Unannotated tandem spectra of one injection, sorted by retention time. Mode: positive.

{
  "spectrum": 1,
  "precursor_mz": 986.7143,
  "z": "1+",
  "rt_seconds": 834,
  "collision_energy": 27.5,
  "mzs": [986.715, 91.951, 146.982, 656.356, 694.411, 627.531, 525.501, 345.025, 494.546, 240.966, 385.010, 158.157, 76.083],
  "intensities": [1000, 444, 150, 101, 100, 99, 96, 94, 91, 89, 85, 79, 76]
}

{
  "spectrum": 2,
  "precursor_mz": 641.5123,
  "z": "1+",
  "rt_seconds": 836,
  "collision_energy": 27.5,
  "mzs": [641.514, 91.948, 91.954, 57.070, 597.994, 60.045, 272.291],
  "intensities": [1000, 108, 89, 61, 55, 42, 40]
}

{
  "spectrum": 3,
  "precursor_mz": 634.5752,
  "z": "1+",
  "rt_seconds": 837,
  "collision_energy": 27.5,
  "mzs": [634.579, 91.949, 126.155, 395.257, 83.879, 56.051],
  "intensities": [1000, 249, 81, 78, 74, 63]
}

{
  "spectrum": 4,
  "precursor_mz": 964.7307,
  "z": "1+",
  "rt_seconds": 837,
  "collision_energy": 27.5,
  "mzs": [622.618, 91.953, 300.289, 264.271, 282.281, 318.303, 947.918, 192.048, 285.035, 79.105, 282.181, 88.956],
  "intensities": [1000, 596, 366, 240, 231, 226, 197, 196, 194, 173, 172, 168]
}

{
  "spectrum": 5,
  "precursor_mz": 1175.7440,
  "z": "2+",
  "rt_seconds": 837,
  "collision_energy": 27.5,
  "mzs": [653.553, 264.269, 1185.814, 836.614, 777.547, 1385.976, 204.087, 598.870, 700.455, 355.187, 429.606, 284.455],
  "intensities": [1000, 958, 917, 672, 668, 607, 583, 478, 472, 437, 402, 387]
}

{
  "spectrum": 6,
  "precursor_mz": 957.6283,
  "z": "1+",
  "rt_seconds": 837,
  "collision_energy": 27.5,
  "mzs": [91.953, 638.586, 762.577, 498.860, 432.299, 80.103, 175.083, 703.209, 122.070, 98.026, 112.102, 81.019],
  "intensities": [1000, 562, 353, 252, 250, 205, 204, 203, 195, 193, 192, 163]
}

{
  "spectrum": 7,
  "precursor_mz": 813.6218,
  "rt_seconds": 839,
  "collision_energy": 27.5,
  "mzs": [184.074, 185.077, 86.097],
  "intensities": [1000, 69, 42]
}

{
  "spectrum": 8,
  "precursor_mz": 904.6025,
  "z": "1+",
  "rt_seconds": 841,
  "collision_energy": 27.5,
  "mzs": [653.549, 146.982, 777.540, 86.097, 836.620, 631.564, 91.950, 653.446, 341.305, 91.955, 496.189, 726.098, 218.922, 545.957],
  "intensities": [1000, 781, 417, 381, 292, 225, 136, 84, 69, 62, 62, 58, 58, 54]
}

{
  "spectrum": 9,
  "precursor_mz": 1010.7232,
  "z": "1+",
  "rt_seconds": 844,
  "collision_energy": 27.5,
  "mzs": [651.536, 91.949, 219.175, 91.955, 390.803, 1000.743, 874.558, 182.916, 341.044, 81.070, 187.239, 425.432, 79.054, 93.070],
  "intensities": [1000, 333, 330, 209, 159, 152, 152, 135, 132, 131, 130, 125, 117, 117]
}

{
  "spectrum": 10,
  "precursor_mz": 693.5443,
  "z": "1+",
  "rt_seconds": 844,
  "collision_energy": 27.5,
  "mzs": [693.542, 91.954, 547.572, 300.190, 346.757, 158.176, 395.154, 89.049],
  "intensities": [1000, 696, 243, 212, 205, 179, 175, 172]
}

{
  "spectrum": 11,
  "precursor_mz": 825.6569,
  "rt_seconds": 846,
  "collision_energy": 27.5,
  "mzs": [184.074, 146.982, 86.097, 642.553, 185.078, 620.570, 766.545],
  "intensities": [1000, 357, 146, 143, 96, 84, 41]
}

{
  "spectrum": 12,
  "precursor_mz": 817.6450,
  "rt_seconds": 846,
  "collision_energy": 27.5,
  "mzs": [184.074, 185.077, 186.079, 91.952, 86.097],
  "intensities": [1000, 235, 116, 92, 43]
}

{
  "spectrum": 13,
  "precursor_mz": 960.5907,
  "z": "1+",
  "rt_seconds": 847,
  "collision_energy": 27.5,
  "mzs": [146.982, 641.550, 91.949, 765.539, 91.955, 824.578, 619.568, 86.097, 373.011, 776.376, 651.693, 803.474, 675.208, 158.951],
  "intensities": [1000, 764, 615, 537, 456, 388, 383, 371, 242, 235, 225, 211, 211, 189]
}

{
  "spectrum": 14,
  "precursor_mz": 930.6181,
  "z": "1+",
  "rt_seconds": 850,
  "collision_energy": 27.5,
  "mzs": [679.565, 146.982, 86.097, 803.559, 862.631, 91.951, 657.582, 417.892, 628.901, 275.074, 346.909, 201.083],
  "intensities": [1000, 816, 402, 400, 271, 236, 183, 76, 57, 52, 52, 51]
}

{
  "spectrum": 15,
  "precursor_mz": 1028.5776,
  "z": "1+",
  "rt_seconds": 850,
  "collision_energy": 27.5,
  "mzs": [641.547, 146.982, 824.604, 765.536, 275.866, 184.074, 86.097, 229.160, 113.955],
  "intensities": [1000, 933, 885, 517, 365, 351, 294, 292, 251]
}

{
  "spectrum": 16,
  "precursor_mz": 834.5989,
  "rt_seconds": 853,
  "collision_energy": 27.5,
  "mzs": [355.071, 299.062, 239.096, 91.058, 357.070, 167.056, 184.074, 356.071, 285.011, 301.061, 359.029, 300.063, 73.047, 146.982],
  "intensities": [1000, 919, 874, 710, 658, 596, 532, 500, 436, 397, 369, 350, 315, 311]
}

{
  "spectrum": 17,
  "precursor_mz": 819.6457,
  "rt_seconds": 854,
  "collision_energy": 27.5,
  "mzs": [819.654, 184.074, 91.952, 185.079, 91.073, 181.980, 779.536, 232.295, 208.846, 393.399, 616.843, 551.465, 404.249, 653.445],
  "intensities": [1000, 375, 98, 64, 50, 49, 45, 44, 43, 42, 41, 40, 40, 39]
}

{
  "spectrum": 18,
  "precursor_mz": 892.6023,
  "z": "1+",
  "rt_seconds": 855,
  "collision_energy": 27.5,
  "mzs": [146.982, 641.549, 765.541, 86.097, 824.617, 619.569, 184.074, 91.954, 91.948],
  "intensities": [1000, 689, 376, 320, 310, 265, 178, 75, 54]
}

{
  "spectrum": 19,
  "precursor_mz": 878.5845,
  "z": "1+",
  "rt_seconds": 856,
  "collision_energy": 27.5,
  "mzs": [184.074, 146.982, 627.535, 86.097, 751.521, 810.599, 91.954, 162.956, 605.551, 273.844],
  "intensities": [1000, 709, 449, 325, 267, 189, 172, 140, 130, 60]
}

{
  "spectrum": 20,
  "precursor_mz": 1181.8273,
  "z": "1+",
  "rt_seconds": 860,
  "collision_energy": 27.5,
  "mzs": [91.951, 636.633, 204.087, 144.065, 186.077, 282.277, 811.581, 654.642, 804.542, 300.293, 509.962, 618.614, 109.084, 174.963],
  "intensities": [1000, 681, 657, 266, 256, 221, 214, 198, 194, 185, 180, 172, 162, 151]
}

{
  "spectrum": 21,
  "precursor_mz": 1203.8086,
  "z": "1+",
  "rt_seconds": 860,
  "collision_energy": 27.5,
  "mzs": [1203.813, 91.953, 1199.118, 504.066, 125.959, 198.046, 391.210, 698.756, 184.068, 232.018, 204.220],
  "intensities": [1000, 230, 102, 99, 93, 91, 90, 86, 85, 80, 74]
}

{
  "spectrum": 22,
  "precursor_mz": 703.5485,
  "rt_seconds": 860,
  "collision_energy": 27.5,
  "mzs": [91.950, 184.074, 265.178, 703.550, 368.044, 321.694, 134.871, 66.001],
  "intensities": [1000, 737, 513, 497, 382, 338, 283, 239]
}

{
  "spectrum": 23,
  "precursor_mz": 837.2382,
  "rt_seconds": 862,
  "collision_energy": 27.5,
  "mzs": [184.074, 146.982, 91.951, 301.061, 86.097, 649.771, 91.058, 114.074, 167.056, 320.087, 97.891, 71.032],
  "intensities": [1000, 392, 373, 167, 148, 118, 104, 103, 96, 92, 86, 76]
}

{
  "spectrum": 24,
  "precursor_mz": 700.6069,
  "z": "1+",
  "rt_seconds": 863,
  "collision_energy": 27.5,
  "mzs": [91.949, 91.955, 439.379, 564.757, 353.107, 89.945],
  "intensities": [1000, 827, 538, 428, 414, 383]
}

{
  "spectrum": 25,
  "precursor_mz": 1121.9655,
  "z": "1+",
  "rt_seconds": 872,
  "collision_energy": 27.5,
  "mzs": [591.499, 91.952, 553.459, 984.328, 241.179, 383.882, 260.028, 716.536, 173.808],
  "intensities": [1000, 901, 896, 299, 258, 237, 211, 210, 207]
}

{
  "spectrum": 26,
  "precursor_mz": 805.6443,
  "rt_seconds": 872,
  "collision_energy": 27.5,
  "mzs": [184.074, 185.078, 186.079, 91.954, 91.949, 491.599, 146.856, 126.977, 535.521, 364.011, 106.046, 224.010, 182.098],
  "intensities": [1000, 256, 99, 73, 67, 53, 53, 48, 47, 47, 47, 47, 43]
}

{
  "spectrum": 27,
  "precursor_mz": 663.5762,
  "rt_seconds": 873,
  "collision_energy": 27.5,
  "mzs": [495.268, 551.329, 439.207, 607.394, 91.949, 372.443, 529.820, 425.331, 66.064, 81.029],
  "intensities": [1000, 399, 247, 106, 82, 63, 53, 52, 47, 47]
}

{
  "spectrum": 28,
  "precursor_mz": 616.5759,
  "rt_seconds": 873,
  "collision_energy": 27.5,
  "mzs": [71.086, 85.102, 91.949, 57.070, 91.955, 182.212, 97.077, 219.272, 69.021],
  "intensities": [1000, 849, 837, 701, 593, 351, 343, 339, 306]
}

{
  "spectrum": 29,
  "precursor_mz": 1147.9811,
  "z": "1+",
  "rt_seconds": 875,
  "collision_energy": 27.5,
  "mzs": [617.515, 553.459, 91.949, 197.907, 211.993, 233.824],
  "intensities": [1000, 209, 170, 59, 58, 57]
}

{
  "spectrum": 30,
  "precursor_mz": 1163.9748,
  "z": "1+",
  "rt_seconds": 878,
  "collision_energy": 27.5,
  "mzs": [633.510, 91.951, 433.329, 411.349, 553.457, 461.361, 186.059],
  "intensities": [1000, 353, 196, 189, 115, 109, 63]
}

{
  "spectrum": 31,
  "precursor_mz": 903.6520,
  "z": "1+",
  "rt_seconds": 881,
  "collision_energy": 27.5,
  "mzs": [652.602, 776.595, 86.097, 146.982, 835.672, 91.948, 91.955, 828.577],
  "intensities": [1000, 572, 214, 175, 117, 80, 67, 32]
}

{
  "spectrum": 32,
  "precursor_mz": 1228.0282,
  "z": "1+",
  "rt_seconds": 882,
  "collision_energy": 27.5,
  "mzs": [633.509, 617.513, 433.330, 411.349, 91.950, 461.359, 439.380, 183.175],
  "intensities": [1000, 495, 167, 166, 108, 102, 81, 31]
}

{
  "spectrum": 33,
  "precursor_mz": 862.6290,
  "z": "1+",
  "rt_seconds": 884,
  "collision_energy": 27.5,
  "mzs": [679.566, 146.982, 86.097, 91.953, 184.074, 803.543, 657.582, 369.340, 146.820, 167.126, 85.998, 110.088],
  "intensities": [1000, 907, 455, 250, 180, 158, 113, 78, 66, 60, 59, 53]
}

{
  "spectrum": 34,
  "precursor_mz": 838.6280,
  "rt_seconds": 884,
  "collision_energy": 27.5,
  "mzs": [655.615, 146.982, 86.097, 779.606, 654.609, 184.074, 653.607, 778.598, 87.100, 148.988, 91.955, 91.948, 147.986, 633.582],
  "intensities": [1000, 561, 410, 395, 372, 335, 245, 98, 93, 60, 44, 39, 38, 34]
}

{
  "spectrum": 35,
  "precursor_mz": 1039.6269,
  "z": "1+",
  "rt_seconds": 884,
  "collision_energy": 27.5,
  "mzs": [652.602, 776.594, 835.660, 86.097, 91.954, 91.948, 782.523, 455.374, 131.867, 110.005],
  "intensities": [1000, 837, 366, 232, 218, 103, 76, 70, 62, 54]
}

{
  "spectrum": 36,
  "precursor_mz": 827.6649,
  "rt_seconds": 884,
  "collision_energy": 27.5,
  "mzs": [184.074, 185.077, 186.078, 91.951, 86.097],
  "intensities": [1000, 195, 100, 91, 55]
}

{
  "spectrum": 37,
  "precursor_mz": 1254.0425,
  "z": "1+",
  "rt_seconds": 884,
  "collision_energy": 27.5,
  "mzs": [633.508, 643.530, 433.330, 411.349, 439.382, 461.361, 91.952, 95.086, 633.403, 633.661, 643.426, 1042.137],
  "intensities": [1000, 973, 195, 185, 118, 96, 71, 46, 41, 40, 38, 33]
}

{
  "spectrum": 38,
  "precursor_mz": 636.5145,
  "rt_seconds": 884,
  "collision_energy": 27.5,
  "mzs": [636.514, 91.949, 414.358, 91.955, 413.356, 124.097, 137.133, 59.916],
  "intensities": [1000, 414, 229, 227, 190, 176, 166, 140]
}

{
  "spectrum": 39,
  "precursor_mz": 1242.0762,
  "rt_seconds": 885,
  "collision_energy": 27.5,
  "mzs": [652.602, 776.595, 835.669, 86.097, 146.982, 653.606, 777.598, 91.949],
  "intensities": [1000, 625, 193, 179, 106, 104, 74, 35]
}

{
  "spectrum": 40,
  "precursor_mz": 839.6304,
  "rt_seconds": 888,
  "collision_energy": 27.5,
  "mzs": [184.074, 146.982, 656.621, 86.097, 655.613, 91.953, 780.592, 654.608, 87.100, 148.986, 147.985, 655.872, 124.069, 75.956],
  "intensities": [1000, 891, 547, 402, 317, 270, 266, 175, 131, 76, 70, 67, 62, 57]
}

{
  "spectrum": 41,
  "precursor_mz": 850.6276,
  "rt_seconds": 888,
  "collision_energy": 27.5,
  "mzs": [184.074, 86.097, 146.982],
  "intensities": [1000, 52, 32]
}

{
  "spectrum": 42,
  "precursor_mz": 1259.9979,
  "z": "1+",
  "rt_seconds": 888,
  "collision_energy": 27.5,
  "mzs": [91.953, 768.414, 652.594, 673.692, 98.024, 91.947],
  "intensities": [1000, 371, 308, 302, 269, 263]
}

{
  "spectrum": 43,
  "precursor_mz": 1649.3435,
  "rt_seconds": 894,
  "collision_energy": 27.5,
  "mzs": [652.602, 776.595, 653.606, 777.598, 835.668, 836.671, 146.982],
  "intensities": [1000, 702, 579, 443, 240, 167, 80]
}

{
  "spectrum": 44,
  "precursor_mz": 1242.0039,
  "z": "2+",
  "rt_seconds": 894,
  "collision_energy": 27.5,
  "mzs": [652.603, 776.595, 835.669, 653.606, 777.598, 836.671],
  "intensities": [1000, 883, 462, 281, 274, 168]
}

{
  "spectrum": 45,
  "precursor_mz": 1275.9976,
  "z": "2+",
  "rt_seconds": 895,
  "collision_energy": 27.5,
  "mzs": [776.595, 652.602, 835.669, 777.599, 653.604, 836.671],
  "intensities": [1000, 971, 718, 281, 260, 206]
}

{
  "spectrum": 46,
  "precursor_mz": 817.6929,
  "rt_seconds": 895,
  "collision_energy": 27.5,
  "mzs": [184.074, 185.077, 86.097],
  "intensities": [1000, 138, 40]
}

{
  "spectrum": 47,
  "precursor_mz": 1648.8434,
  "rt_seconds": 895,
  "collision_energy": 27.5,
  "mzs": [652.602, 776.595, 835.669, 653.605, 146.982, 777.600],
  "intensities": [1000, 698, 259, 63, 57, 53]
}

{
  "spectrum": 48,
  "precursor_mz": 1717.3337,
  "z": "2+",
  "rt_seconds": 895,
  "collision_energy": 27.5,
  "mzs": [776.596, 835.671, 652.602, 777.598, 836.675, 653.607, 1958.463, 394.772, 433.269, 278.697, 435.097, 237.857, 260.697],
  "intensities": [1000, 909, 668, 461, 432, 293, 62, 45, 43, 40, 37, 36, 32]
}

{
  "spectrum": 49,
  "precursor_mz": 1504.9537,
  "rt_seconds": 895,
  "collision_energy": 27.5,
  "mzs": [204.088, 264.270, 186.076, 205.091, 265.272, 144.066, 126.056, 290.088, 652.596, 187.080, 282.279, 827.114, 138.056, 206.092],
  "intensities": [1000, 556, 463, 298, 253, 185, 183, 166, 156, 145, 144, 128, 116, 114]
}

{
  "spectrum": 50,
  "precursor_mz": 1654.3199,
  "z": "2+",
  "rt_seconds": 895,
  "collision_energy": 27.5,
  "mzs": [776.593, 652.604, 653.603, 777.595, 838.636, 778.602, 835.671, 836.678, 654.613, 837.675, 655.571, 779.577, 839.636, 780.549],
  "intensities": [1000, 954, 742, 676, 568, 543, 526, 523, 502, 468, 330, 320, 182, 173]
}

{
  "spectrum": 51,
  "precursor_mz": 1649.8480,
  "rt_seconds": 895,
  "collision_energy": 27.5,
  "mzs": [652.602, 653.606, 776.595, 777.598, 835.669, 836.674, 146.982, 198.090, 778.602, 654.614],
  "intensities": [1000, 766, 667, 646, 251, 214, 107, 41, 38, 37]
}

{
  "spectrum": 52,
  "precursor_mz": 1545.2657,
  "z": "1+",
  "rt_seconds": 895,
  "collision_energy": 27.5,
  "mzs": [184.074, 652.603, 777.595, 776.600, 799.636, 567.411, 703.044, 282.690, 264.125, 125.000],
  "intensities": [1000, 72, 52, 51, 46, 43, 41, 33, 31, 30]
}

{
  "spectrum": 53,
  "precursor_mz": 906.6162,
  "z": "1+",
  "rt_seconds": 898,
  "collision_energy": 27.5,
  "mzs": [146.982, 655.564, 779.557, 838.631, 86.097, 633.583, 91.954, 91.948, 653.598, 495.291, 95.086, 654.608, 722.077],
  "intensities": [1000, 777, 423, 309, 306, 268, 64, 46, 42, 41, 38, 36, 35]
}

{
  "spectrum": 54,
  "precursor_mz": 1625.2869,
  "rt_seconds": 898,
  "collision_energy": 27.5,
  "mzs": [652.602, 776.594, 626.586, 750.580, 184.074, 653.607, 146.982, 835.672, 777.603, 629.553, 812.619, 809.651, 753.550, 778.603],
  "intensities": [1000, 562, 386, 297, 287, 273, 259, 245, 244, 224, 181, 149, 138, 119]
}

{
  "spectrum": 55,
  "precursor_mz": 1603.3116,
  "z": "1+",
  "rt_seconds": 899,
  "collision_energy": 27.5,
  "mzs": [184.074, 652.601, 887.699, 463.640, 602.996, 328.309, 185.076, 125.000],
  "intensities": [1000, 69, 44, 39, 38, 36, 34, 32]
}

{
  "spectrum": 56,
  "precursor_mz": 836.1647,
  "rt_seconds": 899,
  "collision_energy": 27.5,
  "mzs": [652.602, 776.595, 86.097, 146.982, 653.607, 91.950, 777.597],
  "intensities": [1000, 289, 281, 257, 196, 125, 71]
}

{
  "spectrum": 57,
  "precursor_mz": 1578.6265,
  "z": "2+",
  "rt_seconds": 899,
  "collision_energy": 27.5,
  "mzs": [652.597, 776.602, 835.670, 653.603, 1199.823, 777.597, 1200.835, 1638.889, 600.305, 836.673, 737.606, 519.917, 387.639, 228.012],
  "intensities": [1000, 964, 473, 409, 375, 352, 275, 242, 216, 215, 206, 197, 180, 136]
}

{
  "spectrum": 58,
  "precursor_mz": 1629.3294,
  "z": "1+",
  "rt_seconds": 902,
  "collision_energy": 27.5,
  "mzs": [184.074, 146.982, 626.583, 969.134, 629.542, 800.212, 773.543, 467.035, 262.756],
  "intensities": [1000, 93, 50, 49, 46, 44, 41, 38, 32]
}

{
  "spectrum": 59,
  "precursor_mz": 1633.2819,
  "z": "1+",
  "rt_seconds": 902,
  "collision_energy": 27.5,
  "mzs": [184.074, 626.589, 750.580, 942.820, 572.759, 1495.652, 776.593, 688.806, 458.793, 125.000, 564.736, 146.982, 280.929, 332.897],
  "intensities": [1000, 222, 137, 137, 133, 128, 127, 125, 124, 113, 107, 96, 91, 90]
}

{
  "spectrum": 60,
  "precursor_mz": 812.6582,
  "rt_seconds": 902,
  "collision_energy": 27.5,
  "mzs": [146.982, 184.074, 86.097, 629.543, 607.569, 753.549, 71.086, 469.270],
  "intensities": [1000, 994, 363, 304, 220, 96, 38, 35]
}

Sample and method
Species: Mus musculus
Acquired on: Thermo Q Exactive Orbitrap
Sample: material: blood plasma; medium: linoleic acid-enriched diet; treatment: vehicle; chromatography: Reversed phase; Thermo Acclaim C30 (150 x 2.1mm,3um); sample source: Plasma; diet: LA
Title: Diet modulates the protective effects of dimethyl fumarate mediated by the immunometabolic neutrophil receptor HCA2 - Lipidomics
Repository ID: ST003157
